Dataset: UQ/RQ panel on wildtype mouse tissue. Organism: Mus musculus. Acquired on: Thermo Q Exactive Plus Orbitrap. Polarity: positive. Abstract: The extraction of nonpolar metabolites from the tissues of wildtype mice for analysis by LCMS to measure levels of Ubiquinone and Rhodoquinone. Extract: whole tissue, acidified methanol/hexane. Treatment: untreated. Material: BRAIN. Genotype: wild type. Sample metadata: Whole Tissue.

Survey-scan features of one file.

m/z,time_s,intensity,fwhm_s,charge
629.605,261,3.0e4,7,-
990.741,261,3.0e4,18,-
974.747,261,2.9e4,14,-
842.675,261,2.8e4,10,-
869.723,261,2.5e4,5,-
853.697,261,2.4e4,8,1
860.669,261,2.1e4,4,-
836.132,261,6.6e4,7,1
696.475,261,5.3e4,3,-
721.053,261,4.0e4,9,-
724.492,261,3.0e4,3,-
920.733,261,2.3e4,10,-
937.734,261,2.2e4,14,-
836.657,262,7.5e4,4,-
785.660,262,3.0e4,7,-
722.635,262,2.6e4,4,-
868.715,262,2.6e4,7,-
880.587,262,2.5e4,4,-
894.720,262,4.1e4,14,-
626.398,262,3.7e4,7,1
858.674,262,3.4e4,10,-
993.680,262,2.9e4,14,-
803.660,262,2.9e4,6,-
616.465,262,2.5e4,8,-
970.727,262,2.4e4,9,-
840.687,262,1.9e4,4,-
902.709,263,3.4e4,7,1
995.684,263,3.4e4,17,-
636.561,263,2.9e4,9,-
727.400,263,2.8e4,2,-
863.497,263,2.7e4,13,-
656.227,264,5.4e4,2,1
797.531,264,4.4e4,6,-
844.664,264,2.2e4,6,-
929.607,264,2.0e4,2,-
865.153,264,5.0e4,7,-
919.551,264,3.0e4,5,1
913.739,264,2.7e4,6,-
770.631,264,2.4e4,2,-
692.583,264,2.1e4,5,-
852.694,265,4.5e4,6,-
621.612,265,3.7e4,5,-
894.172,265,2.9e4,6,1
884.590,265,2.6e4,4,-
698.542,265,2.5e4,4,-
717.555,265,2.4e4,3,-
676.530,265,2.0e4,5,-
710.475,266,2.0e4,6,-
776.559,266,5.0e4,2,-
909.701,266,3.1e4,2,-
666.461,266,2.5e4,6,-
892.715,266,2.5e4,3,-
883.719,266,2.1e4,4,-
768.534,266,2.1e4,4,-
802.497,266,2.0e4,12,-
740.565,267,3.7e4,4,-
978.752,267,1.9e4,6,-
904.564,267,3.6e4,2,-
863.470,267,3.2e4,5,-
993.673,267,2.6e4,5,-
819.459,268,4.7e4,17,-
845.497,268,3.3e4,9,-
944.711,268,2.2e4,10,-
964.741,269,2.8e4,5,-
881.729,269,2.1e4,4,-
919.739,269,6.1e4,2,-
680.609,269,5.8e4,8,-
608.570,269,5.3e4,4,-
678.591,269,4.7e4,8,-
972.749,269,3.9e4,18,-
607.560,270,7.3e4,5,-
685.569,270,6.8e4,6,-
678.480,270,5.5e4,325,-
743.582,270,4.5e4,5,-
632.526,270,2.8e4,4,-
922.737,270,7.2e4,6,-
653.625,270,7.1e4,5,-
870.724,270,6.8e4,9,-
601.519,270,6.4e4,6,-
641.619,270,6.4e4,2,-
741.585,270,6.2e4,4,-
655.573,270,6.1e4,3,-
943.710,270,5.1e4,6,-
951.683,270,4.8e4,12,-
863.501,270,4.4e4,9,-
931.723,270,4.0e4,6,-
712.576,270,3.6e4,10,-
617.606,271,7.9e4,3,-
699.595,271,7.6e4,6,-
618.615,271,5.7e4,4,-
738.509,271,5.7e4,3,-
649.453,271,5.2e4,5,-
711.563,271,4.5e4,4,-
693.466,271,4.3e4,5,-
600.617,271,4.2e4,3,-
613.519,271,3.9e4,6,-
749.527,272,7.7e4,3,-
742.587,272,5.2e4,2,-
671.553,272,4.1e4,4,-
699.403,272,3.6e4,6,-
670.422,272,6.3e4,19,-
713.581,272,5.0e4,3,-
727.595,272,4.9e4,7,-
621.430,272,4.7e4,5,-
927.737,272,3.9e4,6,-
771.426,272,3.3e4,22,-
893.726,273,7.3e4,8,-
911.733,273,7.1e4,9,-
607.391,273,6.2e4,3,-
878.716,273,5.9e4,6,-
819.477,273,5.4e4,7,-
938.774,273,4.7e4,5,-
898.756,273,7.8e4,3,-
894.734,273,6.9e4,6,-
935.727,273,6.2e4,7,-
899.770,273,5.7e4,4,-
678.600,273,4.2e4,4,1
696.637,273,3.6e4,7,-
682.630,273,3.1e4,4,-
726.578,273,2.9e4,8,-
918.720,274,6.1e4,3,-
612.506,274,5.6e4,2,-
636.631,274,5.5e4,7,-
934.745,274,5.3e4,3,-
608.573,274,4.6e4,6,-
708.637,274,4.0e4,5,-
750.514,274,3.2e4,4,-
656.550,274,4.3e4,5,-
624.503,274,4.1e4,5,1
694.627,274,4.0e4,5,-
750.662,274,3.8e4,6,-
987.767,274,2.3e4,2,-
752.671,274,2.0e4,6,-
941.851,275,5.9e4,3,-
956.866,276,5.7e4,4,-
924.793,276,3.2e4,3,-
908.775,276,2.9e4,4,-
937.739,276,2.6e4,6,-
845.495,276,2.6e4,3,-
738.670,276,2.5e4,7,-
765.677,276,2.1e4,4,-
909.708,276,3.9e4,3,-
706.635,276,3.3e4,5,-
857.651,277,3.1e4,4,-
666.640,278,5.2e4,6,-
918.741,278,2.7e4,4,-
688.609,278,2.6e4,4,-
662.596,278,4.8e4,4,-
720.651,278,4.0e4,5,-
906.541,278,4.0e4,4,-
631.619,278,3.9e4,11,-
616.467,278,2.6e4,91,-
868.642,278,2.5e4,3,-
759.599,278,2.4e4,4,-
916.752,279,5.5e4,5,-
722.655,279,3.7e4,4,-
922.757,279,2.9e4,6,-
721.642,279,2.6e4,6,-
884.720,279,2.4e4,6,-
890.766,279,2.2e4,6,-
689.616,279,2.1e4,5,-
860.701,279,6.1e4,4,-
778.702,279,4.5e4,5,1
790.638,279,4.3e4,7,-
873.741,279,4.0e4,4,-
921.563,279,3.3e4,12,1
972.760,279,3.1e4,6,1
839.712,279,3.1e4,13,-
747.566,279,3.1e4,4,-
629.570,280,5.0e4,4,-
967.635,280,4.3e4,32,-
614.627,280,3.7e4,12,-
902.696,280,3.2e4,31,-
995.677,280,3.2e4,15,1
831.717,280,3.2e4,10,-
880.585,280,2.6e4,5,-
929.728,280,2.4e4,10,-
912.727,280,2.2e4,4,-
676.612,281,5.8e4,6,1
872.723,281,4.9e4,7,-
644.587,281,4.2e4,6,1
804.682,281,2.9e4,5,-
924.618,281,2.7e4,17,-
884.567,281,2.5e4,6,-
618.562,281,6.4e4,5,1
935.729,281,4.1e4,10,-
758.468,281,3.7e4,15,1
784.549,281,3.7e4,7,-
770.576,281,2.9e4,7,-
864.644,281,2.8e4,4,-
906.722,282,7.8e4,3,-
766.534,282,7.7e4,6,2
774.565,282,6.6e4,3,-
819.450,282,5.8e4,91,-
806.406,282,5.6e4,3,-
706.497,282,5.3e4,4,-
775.034,282,3.8e4,3,-
798.375,282,3.4e4,3,-
861.633,282,3.2e4,4,1
980.811,282,2.9e4,4,-
